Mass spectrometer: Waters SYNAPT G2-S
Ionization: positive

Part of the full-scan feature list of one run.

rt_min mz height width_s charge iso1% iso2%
6.75 133.062 5.1e2 14 - - -
6.75 702.266 4.8e2 7 - - -
6.77 270.063 2.6e3 9 - - -
6.77 252.053 1.0e3 7 - - -
6.77 761.210 5.1e2 9 - - -
6.79 289.175 2.1e3 9 - - -
6.79 298.091 1.5e3 7 - - -
6.79 247.165 1.4e3 17 1 13 -
6.79 213.123 1.0e3 28 - - -
6.79 122.060 7.1e2 6 - - -
6.79 358.196 5.5e2 11 - - -
6.80 152.035 1.7e3 6 - - -
6.80 323.159 1.1e3 5 1 30 -
6.80 258.097 1.1e3 9 - - -
6.80 302.086 5.5e2 7 - - -
6.82 311.075 6.5e2 8 - - -
6.84 338.086 1.8e3 5 1 24 -
6.84 182.081 1.4e3 8 - - -
6.84 547.103 1.1e3 8 - - -
6.84 185.128 6.9e2 16 - - -
6.84 173.021 6.8e2 3 - - -
6.84 612.180 6.1e2 17 - - -
6.84 231.134 5.4e2 6 - - -
6.86 311.159 1.3e3 6 - - -
6.86 176.091 1.0e3 6 - - -
6.86 338.171 6.5e2 10 - - -
6.86 341.046 5.0e2 7 - - -
6.87 158.081 2.7e3 17 - - -
6.87 154.049 1.9e3 5 - - -
6.87 305.160 1.1e3 7 - - -
6.87 219.047 6.6e2 5 - - -
6.87 178.950 5.7e2 6 - - -
6.87 350.170 5.5e2 5 - - -
6.87 312.158 5.1e2 5 - - -
6.87 170.063 4.9e2 6 - - -
6.89 224.128 1.8e3 6 1 19 -
6.89 283.128 1.6e3 6 1 26 -
6.89 271.059 5.3e2 10 - - -
6.89 180.065 5.2e2 9 - - -
6.89 126.091 4.9e2 12 - - -
6.91 410.104 2.2e3 5 - - -
6.91 448.059 2.2e3 5 1 18 16
6.91 335.072 2.1e3 5 1 15 -
6.91 432.085 2.0e3 5 - - -
6.91 341.169 1.7e3 5 - - -
6.91 422.101 1.2e3 22 - - -
6.91 307.077 1.1e3 6 - - -
6.91 227.103 6.3e2 7 - - -
6.91 332.205 5.7e2 11 - - -
6.91 428.189 5.1e2 6 - - -
6.92 362.216 2.0e3 7 - - -
6.92 196.096 8.6e2 20 - - -
6.92 189.032 7.5e2 10 - - -
6.92 100.075 7.3e2 6 - - -
6.92 342.191 7.2e2 7 - - -
6.92 191.048 6.2e2 5 - - -
6.92 113.071 5.9e2 9 - - -
6.94 166.086 2.2e3 17 - - -
6.94 149.026 1.8e3 10 - - -
6.94 116.070 1.6e3 32 - - -
6.94 157.097 1.6e3 17 - - -
6.94 201.123 1.4e3 16 - - -
6.94 291.145 1.2e3 6 - - -
6.94 158.092 9.7e2 17 - - -
6.94 175.119 9.3e2 17 - - -
6.94 289.139 7.5e2 8 - - -
6.94 115.086 7.1e2 6 - - -
6.94 327.095 6.2e2 8 - - -
6.94 199.118 5.2e2 11 - - -
6.94 278.102 4.9e2 4 - - -
6.96 166.053 1.5e3 19 - - -
6.96 276.155 7.2e2 8 - - -
6.96 393.115 5.1e2 4 - - -
6.98 407.184 1.8e3 9 1 28 -
6.99 152.034 1.7e3 6 - - -
7.02 345.092 2.3e3 7 1 20 -
7.02 547.104 1.7e3 6 - - -
7.02 191.102 1.0e3 18 - - -
7.02 367.073 7.9e2 9 - - -
7.02 311.076 6.8e2 5 - - -
7.02 383.046 6.4e2 9 - - -
7.04 171.065 2.4e3 6 - - -
7.04 347.096 1.9e3 6 1 16 -
7.04 173.092 1.5e3 34 - - -
7.04 281.113 1.3e3 5 1 19 -
7.04 531.130 1.3e3 6 - - -
7.04 140.107 1.2e3 7 - - -
7.04 128.070 1.2e3 20 - - -
7.04 235.107 8.9e2 6 - - -
7.04 333.117 7.6e2 5 - - -
7.04 174.075 7.1e2 7 - - -
7.04 132.011 6.3e2 8 - - -
7.06 475.124 8.4e2 15 - - -
7.06 210.075 7.3e2 8 - - -
7.06 243.065 6.6e2 5 - - -
7.06 350.168 5.1e2 10 - - -
7.07 350.101 2.3e3 21 - - -
7.07 535.087 1.5e3 8 1 23 -
7.07 453.142 1.3e3 22 - - -
7.07 491.098 1.2e3 20 - - -
7.07 497.131 1.2e3 20 - - -
7.07 519.113 8.3e2 19 - - -
7.07 117.054 5.2e2 17 - - -
7.09 130.050 2.6e3 7 1 9 -
7.09 147.076 7.1e2 9 - - -
7.09 279.133 6.2e2 6 - - -
7.11 170.081 7.2e2 28 - - -
7.12 187.107 2.5e3 10 - - -
7.12 229.129 2.2e3 7 - - -
7.12 141.102 1.1e3 6 - - -
7.12 156.077 8.1e2 13 - - -
7.12 289.139 8.0e2 6 - - -
7.12 311.120 7.3e2 6 - - -
7.14 110.071 1.4e3 11 - - -
7.14 275.069 1.2e3 22 - - -
7.14 114.066 9.8e2 19 - - -
7.14 132.101 5.9e2 29 - - -
7.14 271.130 4.9e2 5 - - -
7.16 362.216 2.7e3 7 1 17 -
7.16 379.119 1.6e3 16 - - -
7.16 302.181 1.2e3 9 - - -
7.16 610.316 1.1e3 9 - - -
7.16 330.190 6.5e2 22 - - -
7.16 268.299 6.3e2 47 - - -
7.16 254.070 5.0e2 6 - - -
7.18 109.076 2.1e3 8 - - -
7.18 126.102 1.3e3 16 - - -
7.18 162.054 8.0e2 8 - - -
7.18 133.061 5.6e2 17 - - -
7.18 153.066 5.4e2 10 - - -
7.19 168.065 2.3e3 7 - - -
7.19 318.164 6.7e2 12 - - -
7.21 326.170 2.7e3 6 1 23 8
7.21 254.102 1.0e3 9 - - -
7.21 253.155 9.2e2 10 - - -
7.21 332.095 9.2e2 8 - - -
7.21 611.179 6.9e2 22 - - -
7.23 210.076 1.5e3 5 - - -
7.23 233.149 1.5e3 13 1 19 -
7.23 626.312 1.3e3 10 1 34 -
7.23 175.082 1.2e3 9 - - -
7.23 192.032 6.3e2 6 - - -
7.24 247.128 2.0e3 10 - - -
7.24 393.167 1.3e3 7 1 14 -
7.24 132.011 6.7e2 7 - - -
7.24 147.044 6.7e2 8 - - -
7.24 260.120 6.1e2 9 - - -
7.24 612.179 4.8e2 27 - - -
7.26 167.033 8.6e2 8 - - -
7.26 357.213 7.3e2 9 - - -
7.26 162.075 5.0e2 16 - - -
7.29 317.160 2.2e3 16 1 22 -
7.29 127.039 1.5e3 19 - - -
7.29 256.081 1.3e3 7 - - -
7.29 175.144 9.2e2 11 - - -
7.29 346.123 7.4e2 5 - - -
7.29 239.138 6.8e2 7 - - -
7.29 348.068 5.1e2 19 - - -
7.29 456.207 5.0e2 22 - - -
7.31 296.065 1.8e3 7 - - -
7.31 126.055 1.7e3 27 - - -
7.31 280.091 1.4e3 9 - - -
7.31 342.138 1.3e3 17 - - -
7.31 302.086 1.2e3 17 1 25 -
7.31 377.144 1.0e3 9 1 24 -
7.31 227.091 9.0e2 7 - - -
7.31 167.070 7.6e2 6 - - -
7.31 177.055 6.1e2 5 - - -
7.31 267.677 5.7e2 12 - - -
7.31 162.077 4.9e2 7 - - -
7.31 226.125 4.9e2 8 - - -
7.32 533.259 2.2e3 7 1 42 -
7.32 184.073 1.6e3 10 - - -
7.32 524.234 1.4e3 6 - - -
7.32 305.089 1.1e3 9 - - -
7.32 324.128 9.1e2 11 - - -
7.32 596.302 7.1e2 25 1 40 -
7.32 267.715 5.2e2 15 - - -
7.32 267.247 4.9e2 9 - - -
7.34 360.148 2.0e3 19 1 15 -
7.34 289.115 1.2e3 9 1 24 -
7.34 438.195 6.8e2 22 - - -
7.34 235.055 6.4e2 5 - - -
7.34 254.069 5.7e2 7 - - -
7.34 138.021 5.7e2 14 - - -
7.36 267.585 6.5e2 14 - - -
7.36 267.655 6.3e2 12 - - -
7.36 426.198 6.3e2 6 - - -
7.36 267.543 5.7e2 5 - - -
7.38 168.065 2.0e3 5 - - -
7.38 326.117 8.1e2 18 - - -
7.38 319.194 7.8e2 8 - - -
7.38 834.243 7.5e2 9 - - -
7.38 150.056 5.1e2 7 - - -
7.38 267.513 4.9e2 13 - - -
7.39 282.151 1.8e3 8 - - -
7.39 330.190 1.0e3 4 - - -
7.39 171.112 9.1e2 12 - - -
7.39 267.688 7.9e2 7 - - -
7.39 345.175 7.8e2 5 - - -
